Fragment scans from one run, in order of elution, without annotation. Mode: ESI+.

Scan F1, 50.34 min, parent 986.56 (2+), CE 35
strong (>30%): 827.51 1145.77 1727.90
medium (5-30%): 926.41 1046.62 1127.89 1899.17 1925.41 1947.03 1952.27 1954.08 1960.37 1965.31 1973.49

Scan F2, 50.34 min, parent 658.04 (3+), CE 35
strong (>30%): 523.80 573.38 583.47 827.50 864.62 1046.60 1145.64
medium (5-30%): 245.17 828.60 1146.69 1936.89 1946.95 1954.67 1964.88

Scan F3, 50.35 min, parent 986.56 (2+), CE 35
strong (>30%): 827.53 828.59 1145.67 1146.64 1729.01 1936.01 1937.47
medium (5-30%): 926.49 1801.37 1893.83 1934.29 1938.29 1954.10 1961.86

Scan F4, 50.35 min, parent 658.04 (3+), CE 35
strong (>30%): 573.30 583.41 827.59 1046.62 1145.71
medium (5-30%): 245.14 414.38 523.83 682.44 800.52 864.48 947.66 1876.25 1916.63

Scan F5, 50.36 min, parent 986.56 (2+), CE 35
strong (>30%): 827.49 1145.76 1727.96
medium (5-30%): 926.56 1046.69 1127.81 1599.92 1899.72 1908.68 1951.30 1956.52 1959.57 1969.03
weak (<5%): 1863.87

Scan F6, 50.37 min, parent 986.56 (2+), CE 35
strong (>30%): 827.46 828.51 1145.68 1146.80 1729.03 1915.21
medium (5-30%): 926.55 1046.72 1127.65 1128.74 1727.90 1902.96 1911.29 1969.07

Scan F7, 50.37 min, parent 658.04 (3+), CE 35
strong (>30%): 523.84 573.38 583.49 827.60 864.47 1046.65 1145.71
medium (5-30%): 245.09 682.41 800.44 926.55 947.61 1914.38 1956.51

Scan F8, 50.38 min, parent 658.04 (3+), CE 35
strong (>30%): 523.84 573.42 583.51 827.51 864.62 1046.66 1145.69
medium (5-30%): 245.20 414.40 682.54 828.58 1146.74 1937.01 1948.83

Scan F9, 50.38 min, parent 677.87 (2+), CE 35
strong (>30%): 574.60 603.43 880.66 884.45 892.62 893.48 909.92 910.93 1057.70
medium (5-30%): 395.32 642.66 649.72 828.67 832.20

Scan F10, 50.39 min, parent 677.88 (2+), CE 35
strong (>30%): 880.64 1057.56
medium (5-30%): 298.19 475.34 603.42 639.30 716.38 752.59 893.08 1106.61 1205.70
weak (<5%): 253.19 893.86

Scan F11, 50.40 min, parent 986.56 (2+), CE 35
strong (>30%): 827.48 828.53 1145.65 1146.63 1728.92
medium (5-30%): 926.51 1046.62 1047.74 1600.56 1727.93 1822.68 1945.81 1964.15 1972.69

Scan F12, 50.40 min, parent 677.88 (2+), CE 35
strong (>30%): 880.52 1057.58
medium (5-30%): 298.08 475.27 603.31 639.36 752.54 1058.66 1106.60 1205.72
weak (<5%): 716.30

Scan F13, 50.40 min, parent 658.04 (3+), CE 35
strong (>30%): 827.64 1923.08 1956.81 1969.27
medium (5-30%): 573.45 583.49 864.53 1046.22 1145.60 1906.93 1942.64 1944.01 1945.11 1962.41

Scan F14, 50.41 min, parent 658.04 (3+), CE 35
strong (>30%): 523.85 573.32 583.41 827.46 1046.65 1145.67 1146.70 1916.96
medium (5-30%): 245.13 573.94 682.50 800.69 828.53 864.70

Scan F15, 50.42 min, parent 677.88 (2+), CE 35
strong (>30%): 880.65 1057.64
medium (5-30%): 298.16 475.36 603.34 639.36 752.50 1106.62 1205.64
weak (<5%): 553.74 716.43 880.04

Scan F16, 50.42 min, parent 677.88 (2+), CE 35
strong (>30%): 603.35 880.59 1057.59
medium (5-30%): 298.16 475.27 639.41 716.45 752.48 1106.63 1205.72
weak (<5%): 253.07 1058.71

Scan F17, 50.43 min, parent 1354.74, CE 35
strong (>30%): 880.59 1057.59 1205.66
medium (5-30%): 583.46 682.41 781.54 1156.63
weak (<5%): 752.59 908.58 1106.73 1336.69

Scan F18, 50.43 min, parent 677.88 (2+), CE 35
strong (>30%): 603.49 880.57 1057.59 1058.61
medium (5-30%): 298.14 475.31 639.40 716.26 752.50 881.60 1106.63 1205.62 1206.64
weak (<5%): 253.12

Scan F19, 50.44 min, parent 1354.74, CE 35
strong (>30%): 880.55 1057.59 1205.66
medium (5-30%): 781.54 1156.61
weak (<5%): 583.41 682.53 752.54 908.52 1106.58 1336.72

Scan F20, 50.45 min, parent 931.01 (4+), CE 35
strong (>30%): 901.89 1094.56 1164.53 1981.05
medium (5-30%): 876.76 994.32 1131.07 1285.81 1314.47 1925.87 1947.41 1993.02 1994.68 1996.73

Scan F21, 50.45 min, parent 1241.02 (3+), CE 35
strong (>30%): 1131.31 1151.80 1164.51 1202.24 1285.90 1314.39 1412.47 1460.90 1490.65 1641.27
medium (5-30%): 898.66 1066.75 1094.75 1974.84

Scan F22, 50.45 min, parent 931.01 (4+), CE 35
strong (>30%): 1924.96 1933.49 1955.02 1985.60 1990.23 1999.32
medium (5-30%): 1862.54 1872.52 1908.58 1945.96 1981.71 1982.67 1992.27 1998.48

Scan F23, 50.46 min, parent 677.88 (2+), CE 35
strong (>30%): 603.32 880.54 1057.62
medium (5-30%): 298.16 475.27 639.49 716.27 752.58 1058.66 1106.54 1205.58
weak (<5%): 253.20

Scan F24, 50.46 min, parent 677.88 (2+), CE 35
strong (>30%): 880.61 1057.56 1058.56
medium (5-30%): 298.06 475.28 603.46 639.42 716.44 752.52 881.61 1106.60 1205.68 1206.78
weak (<5%): 753.63

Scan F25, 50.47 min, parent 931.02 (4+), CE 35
strong (>30%): 901.97 1094.60 1164.54 1983.21 1997.29
medium (5-30%): 1229.38 1285.94 1934.59 1938.68 1939.82 1986.42 1989.01 1993.26 1995.90

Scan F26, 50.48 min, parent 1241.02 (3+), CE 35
strong (>30%): 1094.74 1131.27 1151.84 1164.54 1202.24 1285.68 1314.46 1412.36 1460.92 1490.91 1640.88 1641.53 1976.58 1978.47

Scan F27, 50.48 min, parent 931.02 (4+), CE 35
strong (>30%): 1874.33 1907.87 1954.50 1971.63 1972.64 1978.42 1993.84
medium (5-30%): 1930.09 1946.27 1986.35 1988.80 1994.51 1996.58 1998.48

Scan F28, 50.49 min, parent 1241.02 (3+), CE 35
strong (>30%): 1131.17 1202.11 1285.73 1412.34 1460.93 1490.55 1641.07 1980.23 1990.44 1996.22
medium (5-30%): 1151.82 1164.33 1314.27 1981.32

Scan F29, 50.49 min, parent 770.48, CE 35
strong (>30%): 473.35
medium (5-30%): 572.33 639.47
weak (<5%): 752.56

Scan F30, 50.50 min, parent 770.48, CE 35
strong (>30%): 473.33
medium (5-30%): 572.42 639.38
weak (<5%): 752.50

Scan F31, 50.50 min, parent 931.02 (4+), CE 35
strong (>30%): 901.86 1094.46 1164.48 1922.58
medium (5-30%): 857.50 876.48 994.13 1131.11 1285.93 1314.22 1886.87 1895.41 1907.80 1989.41

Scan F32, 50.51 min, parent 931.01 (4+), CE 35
strong (>30%): 901.96 1094.54 1164.64
medium (5-30%): 857.55 876.63 994.11 1066.85 1131.30 1202.38 1916.60 1980.51 1992.52 1994.54 1999.69

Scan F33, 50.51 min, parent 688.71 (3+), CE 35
strong (>30%): 645.12
medium (5-30%): 832.63 860.20 889.15 967.25
weak (<5%): 573.79 617.53 646.11 925.81 1970.58

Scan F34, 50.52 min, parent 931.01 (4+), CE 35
strong (>30%): 1958.90 1977.72 1990.30 1999.62
medium (5-30%): 1893.39 1919.44 1927.62 1944.28 1953.78 1971.67 1975.24 1983.15 1985.18 1991.58

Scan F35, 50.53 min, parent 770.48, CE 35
strong (>30%): 473.32
medium (5-30%): 572.44 639.39
weak (<5%): 752.48

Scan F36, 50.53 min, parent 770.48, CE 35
strong (>30%): 473.36
medium (5-30%): 474.40 572.35 573.42 639.40
weak (<5%): 752.50

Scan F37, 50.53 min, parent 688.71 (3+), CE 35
strong (>30%): 645.17
medium (5-30%): 832.66 860.29 888.96 967.29 1841.79
weak (<5%): 573.89 617.55 647.41 889.66 925.65

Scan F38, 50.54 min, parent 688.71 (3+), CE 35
strong (>30%): 645.01
medium (5-30%): 645.70 832.46 860.01 889.01 967.14
weak (<5%): 573.79 617.46

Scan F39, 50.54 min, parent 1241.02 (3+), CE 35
strong (>30%): 1131.28 1151.78 1164.58 1202.16 1286.02 1314.51 1412.44 1460.94 1490.67 1641.47
medium (5-30%): 898.64 1094.71 1184.51 1978.28

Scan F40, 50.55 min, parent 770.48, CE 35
strong (>30%): 473.38
medium (5-30%): 474.33 572.37 639.47
weak (<5%): 573.44 752.51

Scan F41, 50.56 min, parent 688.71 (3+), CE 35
strong (>30%): 645.17
medium (5-30%): 860.27 889.15 967.24 1966.39
weak (<5%): 573.87 617.58 832.65

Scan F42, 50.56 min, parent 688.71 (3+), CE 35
strong (>30%): 645.06
medium (5-30%): 860.16 889.00 967.14 1945.73 1969.04 1981.52 1989.76 1994.63
weak (<5%): 573.82 647.46 832.40 925.54 1926.09

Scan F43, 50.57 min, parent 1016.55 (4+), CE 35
strong (>30%): 1975.72
medium (5-30%): 1812.54 1879.41 1900.16 1939.36 1944.50 1945.42 1947.30 1950.27 1954.71 1984.18 1986.02 1993.28 1998.96

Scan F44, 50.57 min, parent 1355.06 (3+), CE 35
strong (>30%): 880.54 1057.59 1205.67
medium (5-30%): 583.42 781.52 1058.61 1156.58
weak (<5%): 682.55 752.56 908.55 1206.72 1336.78 1946.79 1998.70

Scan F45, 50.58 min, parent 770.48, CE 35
strong (>30%): 473.36
medium (5-30%): 474.36 572.40 639.40
weak (<5%): 573.36 752.46

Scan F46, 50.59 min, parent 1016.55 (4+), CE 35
strong (>30%): 1980.90 1985.92
medium (5-30%): 969.85 979.35 988.12 1196.93 1908.26 1961.18 1971.66 1974.35 1985.09 1987.51 1989.56 1992.02

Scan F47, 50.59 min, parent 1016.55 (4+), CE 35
strong (>30%): 1921.70 1967.28 1979.36 1983.03 1993.08 1998.27
medium (5-30%): 1858.86 1926.23 1949.38 1950.17 1964.35 1985.01 1990.76 1994.59

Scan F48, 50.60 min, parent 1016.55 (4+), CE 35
strong (>30%): 1947.03 1952.40 1974.31 1984.22
medium (5-30%): 988.09 1944.93 1947.73 1955.20 1956.00 1967.93 1987.45 1993.85 1996.19 1999.64

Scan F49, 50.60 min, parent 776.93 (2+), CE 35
strong (>30%): 1057.55 1078.51
medium (5-30%): 298.24 475.31 478.65 496.34 702.42 748.13 759.57 831.53 908.52
weak (<5%): 437.30 654.48 869.95

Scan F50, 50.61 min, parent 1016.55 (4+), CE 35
strong (>30%): 1929.19 1974.34 1975.03 1985.91 1991.05 1998.64
medium (5-30%): 1746.47 1812.85 1866.50 1882.42 1946.46 1972.95 1977.46 1994.10

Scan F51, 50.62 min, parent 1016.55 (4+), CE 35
strong (>30%): 1964.89 1977.51 1979.63 1998.02
medium (5-30%): 1835.81 1867.23 1870.80 1967.83 1981.48 1982.17 1987.64 1991.09 1992.23 1996.09

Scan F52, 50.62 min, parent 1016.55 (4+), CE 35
strong (>30%): 1953.82 1960.76 1968.95 1974.68 1994.48 1995.13
medium (5-30%): 1767.39 1828.26 1850.78 1864.57 1890.17 1990.31 1993.77 1999.46

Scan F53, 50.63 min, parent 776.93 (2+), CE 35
strong (>30%): 496.32 702.32 1057.73 1078.60
medium (5-30%): 475.24 603.34 716.23 950.54 1156.36 1304.89
weak (<5%): 478.22 688.47 1057.08 1255.46

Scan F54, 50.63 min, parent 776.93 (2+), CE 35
strong (>30%): 496.39 702.50 846.48 1057.60 1078.61
medium (5-30%): 326.02 475.28 478.40 879.62 908.60 911.32 950.55 1156.62 1255.29

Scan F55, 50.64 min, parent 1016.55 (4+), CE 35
strong (>30%): 1910.04 1969.56 1984.33 1986.41 1995.04 1995.93
medium (5-30%): 1945.81 1950.41 1963.11 1966.28 1976.21 1980.68 1981.96 1988.53

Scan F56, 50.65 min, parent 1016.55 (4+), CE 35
strong (>30%): 1979.16
medium (5-30%): 998.77 1913.77 1928.44 1934.15 1952.59 1958.04 1976.00 1979.82 1981.71 1984.25 1991.87 1997.04 1999.71

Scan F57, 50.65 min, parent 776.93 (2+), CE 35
strong (>30%): 397.38 413.05 468.38 475.12 496.56 611.38 663.63 748.93 758.52 759.43 773.54 1057.76 1078.67
medium (5-30%): 247.42

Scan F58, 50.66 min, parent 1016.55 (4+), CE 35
strong (>30%): 1474.81 1545.83 1934.63 1977.10
medium (5-30%): 489.27 560.26 979.88 1790.14 1919.33 1968.58 1974.03 1979.85 1991.23 1998.97

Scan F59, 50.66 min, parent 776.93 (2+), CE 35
strong (>30%): 496.40 702.34 1057.58 1078.78
medium (5-30%): 475.42 478.20 652.92 895.42 908.78 909.84 950.74 1078.13 1156.29
weak (<5%): 810.55

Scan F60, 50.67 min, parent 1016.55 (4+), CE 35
strong (>30%): 1474.79 1545.95 1951.26 1988.36 1992.64
medium (5-30%): 489.28 560.41 1907.61 1928.91 1945.38 1949.47 1954.91 1961.20 1976.22

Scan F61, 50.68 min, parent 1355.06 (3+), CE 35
strong (>30%): 1057.57 1058.65 1972.00 1990.70
medium (5-30%): 880.63 881.55 1205.85 1206.80 1917.46 1941.63 1942.59 1966.97 1969.73 1978.06

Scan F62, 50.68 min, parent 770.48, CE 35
strong (>30%): 473.37 474.35 475.41
medium (5-30%): 572.39 573.35 574.35 640.42
weak (<5%): 641.46 753.51 754.53

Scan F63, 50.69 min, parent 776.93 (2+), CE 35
strong (>30%): 475.30 702.30 1057.63 1078.70
medium (5-30%): 496.40 754.87 759.05 845.75 879.61 965.23 1079.69 1304.88
weak (<5%): 702.91 908.59

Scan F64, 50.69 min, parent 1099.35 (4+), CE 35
strong (>30%): 1985.46 1987.27 1996.90
medium (5-30%): 1911.79 1928.38 1932.95 1948.68 1954.04 1959.67 1969.60 1970.28 1995.03 1996.08 1999.54

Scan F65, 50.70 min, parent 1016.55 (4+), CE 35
strong (>30%): 1474.90 1545.91
medium (5-30%): 489.36 560.36 1790.11 1858.01 1880.18 1940.37 1958.24 1966.86 1975.29 1982.40 1989.02 1990.80

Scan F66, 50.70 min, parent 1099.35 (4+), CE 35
strong (>30%): 714.90 968.04 1032.71 1230.84 1428.71 1483.70 1940.33 1946.75 1980.00 1994.43 1999.06
medium (5-30%): 1846.76 1934.96 1970.19

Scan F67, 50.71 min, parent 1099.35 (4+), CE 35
strong (>30%): 1889.39 1940.31 1973.94 1982.35 1994.58 1998.66
medium (5-30%): 1909.71 1938.19 1944.15 1947.35 1952.40 1953.33 1977.24 1988.91

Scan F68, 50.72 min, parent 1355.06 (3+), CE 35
strong (>30%): 1057.51 1058.59 1934.82 1961.70 1969.30 1989.42 1998.87
medium (5-30%): 880.63 881.57 1206.83 1958.44 1971.85 1981.20 1988.31

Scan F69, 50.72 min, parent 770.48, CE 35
strong (>30%): 473.35 474.32 475.35
medium (5-30%): 573.38 574.44 641.50 754.45
weak (<5%): 572.42 640.43

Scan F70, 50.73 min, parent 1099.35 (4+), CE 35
strong (>30%): 1230.83 1914.15 1940.47 1950.25 1987.18 1993.06
medium (5-30%): 968.00 1428.77 1903.34 1916.11 1932.91 1951.77 1973.11 1995.23

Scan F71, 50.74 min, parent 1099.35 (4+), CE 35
strong (>30%): 1996.88
medium (5-30%): 1776.61 1885.45 1927.69 1928.74 1945.94 1951.53 1964.35 1966.51 1980.97 1983.31 1989.14 1990.35 1991.88

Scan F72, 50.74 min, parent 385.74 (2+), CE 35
strong (>30%): 639.39
medium (5-30%): 132.01 376.65 473.34 492.44 572.44
weak (<5%): 199.09 298.08 320.12

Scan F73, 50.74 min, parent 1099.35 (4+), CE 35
strong (>30%): 1947.19 1959.74 1960.56 1964.88 1975.33 1977.84 1990.69
medium (5-30%): 1229.01 1957.76 1971.95 1988.18 1989.71 1992.64 1997.25

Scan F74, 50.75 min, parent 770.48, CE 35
strong (>30%): 473.36 474.39 475.38
medium (5-30%): 572.58 573.50 574.38 641.45 754.55
weak (<5%): 640.47

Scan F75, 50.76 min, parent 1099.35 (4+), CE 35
strong (>30%): 1958.49 1989.18 1996.05
medium (5-30%): 1230.97 1928.34 1934.02 1972.95 1975.50 1983.22 1984.31 1988.37 1991.48 1996.93 1999.87

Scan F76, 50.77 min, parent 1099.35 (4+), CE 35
strong (>30%): 1970.77 1971.51 1986.08
medium (5-30%): 1907.53 1918.25 1929.23 1947.02 1962.52 1969.26 1973.29 1988.11 1991.20 1992.34 1995.43

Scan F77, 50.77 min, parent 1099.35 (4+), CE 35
strong (>30%): 1935.87 1978.26 1990.87 1998.08
medium (5-30%): 1949.74 1950.58 1959.34 1965.44 1982.73 1985.90 1992.62 1994.39 1995.91 1999.70

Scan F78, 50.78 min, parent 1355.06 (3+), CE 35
strong (>30%): 1985.72 1993.33 1996.58
medium (5-30%): 1823.09 1896.69 1898.93 1951.15 1958.48 1966.48 1970.50 1978.51 1984.75 1992.46 1994.94

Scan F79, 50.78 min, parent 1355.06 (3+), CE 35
strong (>30%): 880.50 1057.68 1205.60 1945.85 1976.55 1977.39 1982.95 1992.31 1993.24
medium (5-30%): 1156.72 1881.61 1900.56 1937.82 1989.56

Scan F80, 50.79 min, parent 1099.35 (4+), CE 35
strong (>30%): 1910.65 1957.25 1987.93 1999.95
medium (5-30%): 1933.29 1948.88 1970.11 1981.79 1985.97 1988.97 1993.37 1995.82 1996.56 1998.30

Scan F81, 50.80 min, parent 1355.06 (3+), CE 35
strong (>30%): 1057.66 1966.54 1973.55
medium (5-30%): 880.43 1205.82 1336.88 1933.03 1963.41 1972.66 1977.83 1981.41 1997.44 1998.05 1999.63

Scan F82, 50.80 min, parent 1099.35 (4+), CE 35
strong (>30%): 1826.05 1887.88 1929.29 1984.20 1986.20 1990.85 1993.35 1997.10 1998.21
medium (5-30%): 1944.35 1949.90 1972.03 1978.92 1999.28

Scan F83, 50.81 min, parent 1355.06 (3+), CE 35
strong (>30%): 1808.54 1965.56 1972.49 1985.10
medium (5-30%): 1337.60 1887.43 1899.64 1920.95 1937.37 1945.41 1969.24 1983.58 1992.83 1995.92

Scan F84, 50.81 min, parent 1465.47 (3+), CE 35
strong (>30%): 1931.94 1946.04 1948.59 1955.52 1968.40 1976.67 1999.10
medium (5-30%): 1944.03 1951.22 1965.86 1971.40 1974.89 1975.69 1993.33

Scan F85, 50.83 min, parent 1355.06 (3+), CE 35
strong (>30%): 1058.44 1332.98 1337.90 1830.16 1941.07 1952.04 1963.30 1972.73 1975.34
medium (5-30%): 881.69 1876.97 1949.05 1984.32 1987.59

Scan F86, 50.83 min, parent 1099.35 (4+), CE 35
strong (>30%): 1983.56
medium (5-30%): 1873.20 1882.18 1939.03 1962.01 1967.07 1987.81 1989.24 1989.94 1998.51
weak (<5%): 1971.49 1986.17

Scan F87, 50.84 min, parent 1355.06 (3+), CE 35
strong (>30%): 1057.53 1943.01 1959.54 1977.81 1982.24
medium (5-30%): 880.62 1156.66 1205.69 1337.07 1854.88 1916.66 1930.02 1953.95 1963.06

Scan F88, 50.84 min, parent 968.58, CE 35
strong (>30%): 473.33
medium (5-30%): 496.40 572.43 837.47
weak (<5%): 950.49

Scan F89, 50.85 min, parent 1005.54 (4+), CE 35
strong (>30%): 1972.11
medium (5-30%): 962.57 1941.53 1947.59 1951.47 1965.72 1991.98 1993.85
weak (<5%): 1883.39 1898.77 1948.41 1969.95 1993.05

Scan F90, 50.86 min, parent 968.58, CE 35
strong (>30%): 473.32
medium (5-30%): 496.34 572.40 837.57
weak (<5%): 950.54

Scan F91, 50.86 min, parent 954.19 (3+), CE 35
strong (>30%): 886.12 897.69 920.53 935.70 991.62
medium (5-30%): 921.70 926.79 971.27 1090.62 1255.68 1329.15 1856.94 1875.61 1933.44

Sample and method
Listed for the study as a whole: food metagenome, blank sample
Mass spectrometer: LTQ-FT (Thermo Fisher Scientific)
Run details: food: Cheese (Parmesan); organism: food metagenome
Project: Untargeted metabolome analysis of foods using LC-MS (1)
